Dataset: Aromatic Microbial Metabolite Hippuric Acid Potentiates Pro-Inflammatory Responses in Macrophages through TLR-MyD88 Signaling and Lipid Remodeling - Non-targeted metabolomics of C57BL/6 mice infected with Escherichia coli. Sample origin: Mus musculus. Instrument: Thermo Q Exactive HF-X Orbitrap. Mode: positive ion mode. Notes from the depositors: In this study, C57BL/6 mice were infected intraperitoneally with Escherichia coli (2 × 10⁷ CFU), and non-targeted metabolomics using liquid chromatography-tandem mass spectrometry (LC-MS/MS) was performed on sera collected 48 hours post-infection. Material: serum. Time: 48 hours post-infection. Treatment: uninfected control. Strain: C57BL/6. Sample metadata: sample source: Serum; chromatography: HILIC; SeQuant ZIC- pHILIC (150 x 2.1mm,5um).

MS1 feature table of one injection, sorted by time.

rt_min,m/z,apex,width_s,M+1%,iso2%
8.96,214.0998,8.7e5,10,-,-
8.96,310.0573,5.7e5,9,-,-
8.98,219.0981,6.9e6,9,9,-
8.98,288.0753,4.0e6,9,11,-
8.98,712.8318,1.8e6,9,69,-
8.98,213.0953,6.0e5,16,-,-
8.98,270.0647,5.1e5,10,-,-
8.98,276.1964,4.6e5,7,-,-
9.00,130.1594,3.1e6,105,-,-
9.00,164.0922,6.2e5,11,-,-
9.00,56.0497,5.9e5,8,-,-
9.00,155.1069,4.4e5,10,-,-
9.00,98.9845,3.9e5,6,-,-
9.02,434.1444,6.2e5,6,-,-
9.02,193.1341,3.1e5,8,-,-
9.04,147.0657,2.5e6,8,-,-
9.04,225.0542,7.9e5,17,-,-
9.06,147.0896,2.4e6,8,-,-
9.06,95.0607,5.2e5,11,-,-
9.06,249.1853,4.6e5,17,-,-
9.07,147.0864,3.7e6,6,-,-
9.09,358.1648,2.9e6,15,19,-
9.09,85.0287,1.8e6,13,-,-
9.09,126.0554,1.7e6,78,-,-
9.09,146.5595,1.6e6,7,-,-
9.09,185.0328,1.2e6,15,-,-
9.09,82.0653,8.8e5,12,-,-
9.09,239.1493,7.9e5,49,-,-
9.09,107.0607,6.9e5,11,-,-
9.09,85.0519,6.6e5,13,-,-
9.09,236.1132,4.9e5,18,-,-
9.11,80.0497,2.2e6,16,-,-
9.11,56.0498,1.8e6,8,-,-
9.11,190.0714,1.2e6,12,-,-
9.11,269.1154,8.9e5,7,-,-
9.11,244.0232,7.7e5,8,-,-
9.11,141.0915,5.6e5,10,-,-
9.11,218.1108,5.0e5,38,-,-
9.13,130.0616,2.5e6,8,-,-
9.13,147.5966,2.1e6,10,-,-
9.13,349.0656,1.0e6,9,-,-
9.13,315.1153,6.8e5,11,-,-
9.13,149.1176,6.4e5,25,-,-
9.15,130.0380,3.1e6,9,-,-
9.15,85.0417,1.4e6,12,-,-
9.15,112.0396,1.4e6,13,-,-
9.15,172.0802,9.3e5,15,-,-
9.15,314.1472,7.8e5,222,-,-
9.15,128.0710,7.5e5,119,-,-
9.15,129.6199,7.0e5,9,-,-
9.15,130.4826,6.8e5,13,-,-
9.15,151.0483,6.0e5,15,-,-
9.17,146.0930,5.1e6,11,-,-
9.17,225.1239,8.3e5,11,-,-
9.17,59.0367,3.5e5,11,-,-
9.19,147.0816,5.5e6,12,-,-
9.19,147.0628,5.0e6,9,-,-
9.19,131.0473,3.1e6,13,-,-
9.19,130.0395,2.1e6,7,-,-
9.19,315.1279,1.5e6,13,-,-
9.19,195.0884,8.4e5,71,-,-
9.19,419.3162,6.5e5,161,-,-
9.19,84.0810,3.7e5,12,-,-
9.20,149.0578,4.4e6,9,-,-
9.20,147.0838,2.0e6,16,-,-
9.20,185.1850,1.8e6,20,-,-
9.20,173.0925,1.8e6,9,-,-
9.20,136.0641,9.3e5,7,-,-
9.20,127.0869,7.7e5,9,-,-
9.20,191.0406,6.9e5,6,-,-
9.22,249.1085,3.8e6,10,7,-
9.22,152.1286,2.6e6,74,-,-
9.22,153.0774,1.4e6,9,-,-
9.22,89.0551,8.6e5,9,-,-
9.22,662.3075,8.0e5,4,-,-
9.22,280.1629,5.7e5,151,-,-
9.24,175.0717,2.5e6,9,-,-
9.24,198.0977,5.2e5,17,-,-
9.24,125.0713,4.8e5,26,-,-
9.24,256.1758,3.9e5,15,-,-
9.26,184.0737,6.5e6,3,-,-
9.26,59.0607,3.9e6,26,-,-
9.26,180.1597,3.2e5,6,-,-
9.28,162.0764,3.5e6,9,-,-
9.28,460.1946,1.1e6,9,17,-
9.28,111.0556,5.2e5,27,-,-
9.28,177.0251,3.5e5,9,-,-
9.30,599.6155,4.1e6,12,97,-
9.30,155.0431,4.1e6,10,-,-
9.30,177.1238,1.1e6,17,-,-
9.30,222.0799,9.9e5,8,-,-
9.30,267.0979,5.6e5,8,-,-
9.30,391.2848,4.8e5,140,-,-
9.32,88.0759,4.8e6,14,-,-
9.32,116.0345,2.2e6,10,-,-
9.32,106.0501,1.2e6,3,-,-
9.32,100.0760,8.2e5,26,-,-
9.32,163.0717,7.8e5,9,-,-
9.32,245.1137,7.4e5,9,-,-
9.32,265.1147,6.4e5,7,-,-
9.32,120.0447,3.7e5,8,-,-
9.34,141.1139,2.9e6,77,-,-
9.34,87.0556,2.7e6,9,-,-
9.34,101.0600,5.7e5,23,-,-
9.34,134.0581,5.4e5,9,-,-
9.34,344.1491,3.7e5,9,-,-
9.35,135.1019,6.5e6,21,-,-
9.35,193.1341,4.5e5,131,-,-
9.35,148.0972,3.7e5,19,-,-
9.37,176.0558,5.7e6,8,6,-
9.37,158.0452,8.1e5,8,-,-
9.37,565.9328,6.5e5,10,99,-
9.37,238.0455,5.5e5,10,-,-
9.37,184.0587,4.1e5,8,-,-
9.37,251.0472,3.8e5,100,-,-
9.39,144.0659,7.3e6,8,6,-
9.39,227.1143,6.3e6,5,-,-
9.39,216.0636,4.8e6,9,4,-
9.39,98.0604,1.4e6,10,-,-
9.39,212.0893,9.8e5,15,-,-
9.39,298.0531,4.9e5,9,-,-
9.41,110.0573,3.2e6,3,-,-
9.41,118.0614,2.8e6,3,-,-
9.41,262.0511,1.5e6,14,-,-
9.43,156.0772,2.6e6,6,8,-
9.43,204.1348,1.3e6,10,-,-
9.45,285.1199,4.3e6,8,12,-
9.45,110.0716,1.7e6,7,-,-
9.45,53.0231,1.4e6,74,-,-
9.45,109.1015,8.6e5,40,-,-
9.45,152.0493,4.9e5,8,-,-
9.45,219.1344,4.4e5,9,-,-
9.45,210.0880,4.3e5,7,-,-
9.45,204.0872,4.1e5,9,-,-
9.45,119.0859,3.3e5,29,-,-
9.47,122.0815,7.1e6,25,-,-
9.47,384.1156,1.6e6,8,16,-
9.47,168.0442,9.8e5,9,-,-
9.47,117.0662,5.8e5,11,-,-
9.47,239.1065,3.9e5,11,-,-
9.47,178.0714,3.6e5,8,-,-
9.47,63.0485,3.1e5,9,-,-
9.47,175.1084,3.0e5,14,-,-
9.49,60.0448,4.9e6,9,-,-
9.49,88.0396,4.6e6,10,4,-
9.49,83.0606,2.5e6,11,-,-
9.49,79.0433,1.8e6,10,-,-
9.49,150.0765,1.6e6,9,-,-
9.49,241.1551,7.0e5,418,-,-
9.49,255.1345,4.8e5,10,-,-
9.49,92.0467,3.8e5,7,-,-
9.49,184.0278,3.4e5,9,-,-
9.49,317.1382,3.2e5,8,-,-
9.50,160.0802,2.3e6,3,-,-
9.50,547.5818,1.9e6,10,88,-
9.50,213.0953,6.8e5,35,-,-
9.50,163.0758,4.2e5,15,-,-
9.50,107.0472,3.6e5,8,-,-
9.52,88.0760,4.6e6,19,-,-
9.52,195.0034,8.5e5,10,-,-
9.52,164.0922,6.6e5,10,-,-
9.52,231.0981,6.5e5,10,-,-
9.52,70.0653,6.1e5,6,-,-
9.52,106.0866,5.1e5,17,-,-
9.52,196.0808,4.7e5,73,-,-
9.52,329.1495,4.6e5,8,-,-
9.52,333.1410,3.9e5,8,-,-
9.54,278.0641,7.5e5,8,-,-
9.54,250.9988,3.9e5,9,-,-
9.56,173.0215,7.1e6,8,-,-
9.56,140.0111,5.5e5,8,-,-
9.56,536.1664,4.6e5,79,-,-
9.56,119.0585,4.2e5,10,-,-
9.56,95.0858,3.5e5,396,-,-
9.58,98.9845,3.9e6,9,-,-
9.58,212.0903,9.4e5,27,-,-
9.58,190.0481,5.2e5,9,-,-
9.60,139.0556,2.4e6,17,-,-
9.60,160.0738,1.6e6,11,-,-
9.60,387.1913,1.2e6,10,15,-
9.60,138.0586,9.2e5,18,-,-
9.60,142.0503,7.1e5,12,-,-
9.60,225.1320,4.5e5,124,-,-
9.60,642.3260,4.4e5,7,99,-
9.60,145.0500,3.5e5,25,-,-
9.60,293.1572,3.2e5,7,-,-
9.62,114.0553,4.6e6,11,5,-
9.62,133.0975,2.4e6,11,9,-
9.62,327.0086,6.3e5,136,-,-
9.62,230.9915,5.2e5,13,-,-
9.62,96.0447,4.4e5,9,-,-
9.62,451.2153,3.6e5,8,-,-
9.62,215.1648,3.5e5,13,-,-
9.62,69.0288,3.0e5,11,-,-
9.64,114.0917,7.2e6,16,-,-
9.64,135.1019,5.7e6,4,-,-
9.64,59.0607,4.7e6,19,3,-
9.64,115.0869,3.6e6,11,4,-
9.64,70.0654,3.2e6,11,-,-
9.64,172.1337,2.6e6,36,-,-
